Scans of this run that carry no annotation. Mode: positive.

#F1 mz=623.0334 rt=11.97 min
{87.0447, 25}
{187.9462, 20}
{242.8670, 27}
{243.9462, 20}
{248.9893, 20}
{256.2306, 21}
{264.2590, 25}
{283.2647, 21}
{289.9391, 23}
{291.9589, 20}
{292.0064, 21}
{322.9675, 20}
{335.1515, 22}
{350.9491, 21}
{351.9618, 20}
{353.9559, 20}
{360.2415, 21}
{393.9779, 34}
{411.9874, 21}
{413.9751, 25}
{444.1397, 21}
{455.9935, 59}
{475.9986, 21}
{477.9905, 48}
{478.9794, 20}
{489.2166, 20}
{528.3669, 24}
{540.0049, 100}
{540.0875, 21}
{558.0172, 23}
{558.3532, 25}
{559.0122, 21}
{593.4208, 21}
{620.3752, 21}
{621.3669, 21}
{623.0261, 93}

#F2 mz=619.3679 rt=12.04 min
{97.0623, 16}
{148.0065, 16}
{193.1602, 18}
{208.9701, 18}
{209.0046, 17}
{226.9535, 16}
{232.9248, 16}
{264.2671, 21}
{270.9856, 16}
{287.9494, 17}
{307.9602, 17}
{331.9493, 17}
{337.1055, 18}
{347.9694, 22}
{360.0045, 25}
{373.9657, 18}
{383.2899, 16}
{390.1582, 21}
{393.9742, 32}
{413.9678, 16}
{413.9959, 25}
{414.9550, 17}
{417.6603, 17}
{455.9803, 35}
{457.9917, 18}
{475.9888, 19}
{477.9869, 30}
{482.2166, 17}
{490.7310, 17}
{533.0571, 17}
{540.0070, 44}
{558.0087, 80}
{582.1255, 17}
{587.6059, 18}
{617.4856, 19}
{619.3709, 100}

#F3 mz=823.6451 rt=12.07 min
{115.0745, 52}
{142.9476, 47}
{149.0797, 54}
{200.8634, 58}
{300.9469, 50}
{317.1641, 36}
{320.2621, 34}
{335.2065, 56}
{359.2014, 49}
{380.9932, 38}
{410.8510, 51}
{411.7701, 32}
{422.9091, 30}
{430.9141, 38}
{444.3665, 50}
{463.0211, 50}
{489.0502, 39}
{492.9484, 53}
{545.2933, 47}
{566.0792, 34}
{570.3629, 32}
{603.1021, 44}
{649.4888, 45}
{664.9450, 33}
{671.2803, 36}
{687.4403, 30}
{699.4905, 58}
{703.6185, 48}
{715.7080, 50}
{757.5489, 42}
{759.5363, 31}
{760.4953, 37}
{766.5678, 53}
{808.6868, 50}
{819.9695, 32}
{823.6482, 100}

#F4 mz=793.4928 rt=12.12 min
{120.9648, 10}
{121.0632, 17}
{129.0697, 10}
{175.1372, 13}
{184.0798, 15}
{216.9188, 11}
{227.9510, 12}
{243.9426, 11}
{252.9726, 11}
{267.2670, 11}
{271.1875, 10}
{284.9294, 15}
{305.1538, 12}
{319.2515, 12}
{356.2525, 12}
{357.0108, 15}
{388.8503, 11}
{410.2655, 14}
{430.2814, 10}
{551.0019, 13}
{565.0325, 11}
{567.9470, 10}
{619.4362, 11}
{647.5528, 10}
{666.4813, 13}
{724.5714, 10}
{727.5388, 10}
{731.6517, 12}
{750.9732, 15}
{771.9211, 12}
{790.4946, 11}
{790.5654, 17}
{790.6055, 14}
{791.5121, 15}
{791.5810, 22}
{793.4872, 100}

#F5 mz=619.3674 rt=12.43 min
{145.0202, 20}
{161.0254, 27}
{163.9725, 20}
{164.9590, 19}
{183.9507, 18}
{186.9664, 19}
{198.9182, 16}
{229.9275, 19}
{230.9716, 18}
{263.1981, 21}
{273.1228, 16}
{287.9646, 16}
{351.9589, 32}
{393.9739, 38}
{403.3861, 16}
{411.7614, 20}
{413.9668, 26}
{415.9821, 17}
{434.9834, 16}
{448.7303, 18}
{475.9973, 25}
{477.3304, 16}
{477.9861, 30}
{494.9047, 17}
{495.5284, 18}
{496.9809, 20}
{498.0007, 17}
{519.3945, 17}
{530.7684, 17}
{540.0052, 43}
{558.0229, 23}
{561.3492, 17}
{612.0040, 17}
{616.5907, 50}
{617.4521, 33}
{619.3612, 100}

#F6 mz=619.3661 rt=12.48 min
{117.0895, 15}
{125.9899, 21}
{128.0668, 16}
{133.0889, 14}
{167.0616, 15}
{168.0013, 14}
{191.9651, 19}
{208.9925, 18}
{239.0948, 17}
{247.9424, 15}
{252.1166, 16}
{264.2631, 15}
{269.9321, 17}
{274.9290, 15}
{289.9428, 19}
{305.3137, 18}
{308.9333, 15}
{333.1960, 22}
{340.3560, 14}
{352.9998, 14}
{371.1583, 15}
{413.9761, 26}
{415.9738, 19}
{448.9572, 17}
{458.0798, 15}
{477.9854, 41}
{496.0103, 15}
{539.3709, 15}
{540.0031, 55}
{558.0201, 25}
{560.5184, 15}
{574.4465, 17}
{617.3421, 15}
{617.4542, 15}
{617.5826, 15}
{619.3621, 100}

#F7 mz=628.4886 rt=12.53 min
{87.0453, 11}
{117.0898, 9}
{131.0720, 7}
{138.9053, 8}
{206.7831, 9}
{236.9923, 8}
{252.8753, 8}
{255.1723, 11}
{255.1945, 11}
{283.2616, 8}
{299.0668, 5}
{308.3019, 9}
{311.2969, 9}
{320.2620, 10}
{355.0678, 8}
{389.3416, 8}
{393.3448, 6}
{403.2428, 6}
{510.9803, 9}
{519.0327, 9}
{537.3196, 11}
{538.2186, 7}
{539.0029, 10}
{542.5021, 5}
{543.4841, 8}
{559.0914, 6}
{560.5045, 100}
{560.5809, 6}
{561.5054, 53}
{562.3346, 10}
{562.5041, 31}
{563.5373, 8}
{564.0706, 8}
{564.2925, 6}
{564.7034, 6}
{625.2698, 7}

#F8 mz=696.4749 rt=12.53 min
{124.0897, 11}
{145.0922, 10}
{191.8995, 14}
{199.9993, 12}
{200.1202, 27}
{218.1110, 15}
{227.2139, 14}
{229.1387, 17}
{237.1056, 10}
{242.2789, 9}
{250.9664, 13}
{274.0701, 13}
{282.0752, 13}
{313.2711, 11}
{341.2017, 9}
{369.8811, 9}
{417.2660, 9}
{418.9854, 13}
{436.3074, 9}
{458.8768, 9}
{459.2431, 9}
{498.1210, 9}
{552.5074, 10}
{559.7214, 12}
{560.5035, 100}
{560.5777, 16}
{561.5081, 68}
{564.9349, 10}
{572.8957, 12}
{591.3699, 9}
{599.5010, 15}
{611.7833, 14}
{693.5420, 11}
{694.5202, 12}
{694.6374, 10}
{694.9499, 9}

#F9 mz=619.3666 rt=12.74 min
{89.0579, 17}
{105.9197, 18}
{125.9901, 16}
{195.0958, 18}
{206.9659, 14}
{227.9664, 19}
{248.9203, 15}
{248.9768, 17}
{251.2623, 15}
{261.0482, 13}
{289.9346, 14}
{300.0642, 14}
{301.1671, 14}
{327.0061, 19}
{334.7331, 17}
{353.9532, 15}
{373.9713, 22}
{394.9783, 13}
{395.9644, 17}
{409.1357, 28}
{415.9915, 16}
{476.0110, 15}
{477.0004, 15}
{537.3831, 22}
{537.7385, 18}
{538.4040, 21}
{540.0058, 51}
{540.1244, 18}
{558.0187, 38}
{573.3825, 17}
{578.3363, 13}
{582.0093, 17}
{586.1649, 14}
{609.4348, 19}
{617.3946, 29}
{619.3634, 100}

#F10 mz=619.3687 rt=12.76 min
{89.0559, 17}
{113.0953, 18}
{168.0704, 20}
{183.0682, 18}
{198.1002, 24}
{208.9839, 21}
{219.9699, 19}
{244.9374, 24}
{250.9282, 16}
{264.2696, 22}
{265.2788, 18}
{268.9826, 18}
{289.9492, 17}
{310.0139, 16}
{311.2892, 28}
{329.1157, 16}
{393.9654, 27}
{400.9818, 21}
{411.1441, 19}
{413.9866, 16}
{415.9709, 21}
{422.4911, 17}
{463.2724, 21}
{476.0001, 21}
{476.0669, 23}
{499.2831, 19}
{516.3090, 21}
{540.0045, 30}
{541.0063, 20}
{558.0217, 39}
{578.3124, 18}
{601.6077, 17}
{616.5064, 21}
{617.4717, 19}
{617.5656, 16}
{619.3689, 100}

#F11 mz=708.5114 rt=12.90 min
{101.0945, 5}
{135.0086, 6}
{164.0044, 6}
{176.9971, 6}
{177.1187, 7}
{227.1957, 6}
{238.9546, 7}
{331.0951, 5}
{358.0978, 6}
{384.9254, 6}
{439.2044, 17}
{439.2807, 7}
{439.4141, 5}
{440.0977, 5}
{487.9949, 5}
{495.2659, 56}
{495.3355, 6}
{496.2715, 18}
{497.2655, 7}
{498.2802, 6}
{551.3262, 77}
{552.3347, 30}
{553.3349, 12}
{607.3895, 100}
{608.3930, 39}
{608.4623, 7}
{608.5125, 7}
{609.3978, 11}
{640.5015, 8}
{663.3353, 6}
{663.4546, 52}
{664.4628, 48}
{664.6107, 6}
{665.4547, 9}
{705.4878, 6}
{706.4252, 7}

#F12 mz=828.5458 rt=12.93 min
{83.0600, 9}
{124.0887, 21}
{127.0546, 11}
{148.1104, 10}
{159.1468, 12}
{162.1045, 8}
{163.0931, 10}
{164.1155, 12}
{165.1141, 66}
{165.1407, 9}
{166.0973, 100}
{166.2024, 7}
{167.0988, 20}
{168.0979, 7}
{175.1324, 7}
{184.0696, 8}
{259.1506, 11}
{264.2718, 23}
{265.2858, 7}
{312.2973, 7}
{313.2007, 12}
{379.2451, 7}
{523.0984, 8}
{572.2964, 6}
{608.3906, 7}
{618.6022, 7}
{648.6244, 15}
{649.6608, 8}
{663.4692, 9}
{685.4420, 7}
{764.5240, 8}
{769.6000, 7}
{825.5342, 7}
{825.6205, 7}
{826.5511, 7}
{826.6426, 10}

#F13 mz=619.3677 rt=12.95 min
{203.0524, 16}
{257.9581, 15}
{269.9499, 17}
{285.9442, 20}
{286.9434, 17}
{289.9380, 13}
{290.9170, 12}
{311.9422, 14}
{337.1888, 15}
{349.9554, 20}
{351.9646, 12}
{352.9469, 23}
{373.9636, 14}
{412.1246, 12}
{413.9789, 18}
{415.9727, 15}
{432.2514, 16}
{433.9268, 14}
{455.9889, 14}
{475.9987, 24}
{477.9964, 29}
{515.3162, 18}
{537.4251, 22}
{540.0076, 78}
{540.9882, 12}
{557.9990, 15}
{558.0458, 15}
{562.4047, 19}
{573.3739, 26}
{588.3085, 14}
{595.1411, 12}
{603.5651, 19}
{608.2674, 21}
{615.5646, 15}
{617.4135, 26}
{619.3726, 100}

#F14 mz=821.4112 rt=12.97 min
{156.1411, 7}
{157.1663, 8}
{158.9607, 7}
{162.1115, 6}
{175.1318, 7}
{182.1134, 10}
{186.1270, 5}
{233.1726, 6}
{283.2539, 6}
{297.9907, 10}
{353.2197, 5}
{514.4444, 6}
{542.3521, 5}
{552.3088, 5}
{608.3990, 5}
{638.2783, 8}
{657.6171, 6}
{659.3208, 5}
{660.8785, 8}
{663.4600, 5}
{670.3715, 7}
{676.1172, 6}
{683.3470, 7}
{685.4330, 100}
{685.5521, 11}
{685.5885, 5}
{685.7134, 8}
{686.4414, 57}
{686.5926, 6}
{687.4456, 18}
{687.8128, 4}
{688.4333, 6}
{691.4513, 7}
{692.0002, 7}
{726.4663, 6}
{819.0272, 8}

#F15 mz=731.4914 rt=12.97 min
{177.1077, 2}
{233.1817, 2}
{551.3262, 2}
{552.3275, 2}
{591.5225, 3}
{608.4031, 3}
{685.4345, 6}
{686.4390, 100}
{686.5351, 4}
{686.7184, 2}
{687.4401, 80}
{687.5173, 4}
{688.4405, 20}
{688.5383, 3}
{689.4497, 3}
{727.4456, 2}
{728.4708, 4}

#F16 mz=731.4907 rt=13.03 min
{104.1067, 3}
{157.1218, 2}
{176.1359, 3}
{184.0698, 2}
{415.3592, 2}
{429.2931, 2}
{474.8406, 3}
{552.3522, 2}
{601.8715, 2}
{648.6976, 2}
{662.6219, 2}
{663.4508, 2}
{672.6086, 3}
{674.5897, 2}
{684.5027, 3}
{685.4388, 14}
{686.4396, 100}
{686.5453, 4}
{687.1055, 3}
{687.4417, 71}
{687.7786, 2}
{688.4456, 25}
{689.3428, 3}
{689.4416, 10}
{690.0527, 2}
{704.4348, 2}
{705.4474, 2}
{706.4511, 3}
{728.0762, 3}
{728.4910, 2}

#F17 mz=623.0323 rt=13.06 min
{111.1170, 24}
{115.0701, 23}
{118.9664, 23}
{125.0150, 27}
{167.9340, 23}
{168.0087, 22}
{173.1492, 21}
{189.9738, 21}
{216.9293, 39}
{224.2421, 32}
{248.9204, 22}
{250.9191, 28}
{264.2732, 27}
{265.2727, 27}
{286.9401, 27}
{287.2938, 24}
{307.1579, 28}
{311.9599, 22}
{327.9955, 22}
{336.9481, 33}
{349.0117, 29}
{353.1124, 26}
{393.9720, 46}
{415.9744, 25}
{455.9861, 43}
{475.9905, 38}
{477.9913, 37}
{537.1765, 25}
{540.0032, 95}
{541.0057, 31}
{558.0245, 46}
{574.4046, 25}
{619.3613, 34}
{620.3753, 36}
{621.3708, 27}
{623.0378, 100}

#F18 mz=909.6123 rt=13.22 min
{124.0872, 33}
{247.1667, 100}
{248.1690, 12}
{283.0154, 2}
{577.5189, 2}

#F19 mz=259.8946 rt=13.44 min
{112.9918, 83}
{127.0252, 55}
{133.0064, 51}
{133.9733, 64}
{137.9577, 100}
{138.9542, 38}
{141.9413, 78}
{156.0893, 48}
{161.8916, 51}
{166.9871, 77}
{175.0609, 83}
{176.0646, 84}
{177.8627, 90}
{182.9328, 74}
{186.9173, 83}
{188.0659, 58}
{190.8651, 72}
{192.1442, 46}
{197.8932, 54}
{198.9657, 75}
{200.9868, 64}
{212.8698, 71}
{213.8802, 33}
{214.9747, 64}
{216.9729, 48}
{216.9993, 39}
{228.0952, 83}
{240.1297, 49}
{240.2714, 64}
{243.0867, 87}
{244.1913, 64}
{257.0487, 67}
{258.1526, 49}

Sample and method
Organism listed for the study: Homo sapiens
Mass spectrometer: maXis
Preparation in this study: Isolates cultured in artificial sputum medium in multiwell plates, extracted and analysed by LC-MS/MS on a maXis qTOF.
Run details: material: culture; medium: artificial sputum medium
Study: CF Strains ASM Media
Accession: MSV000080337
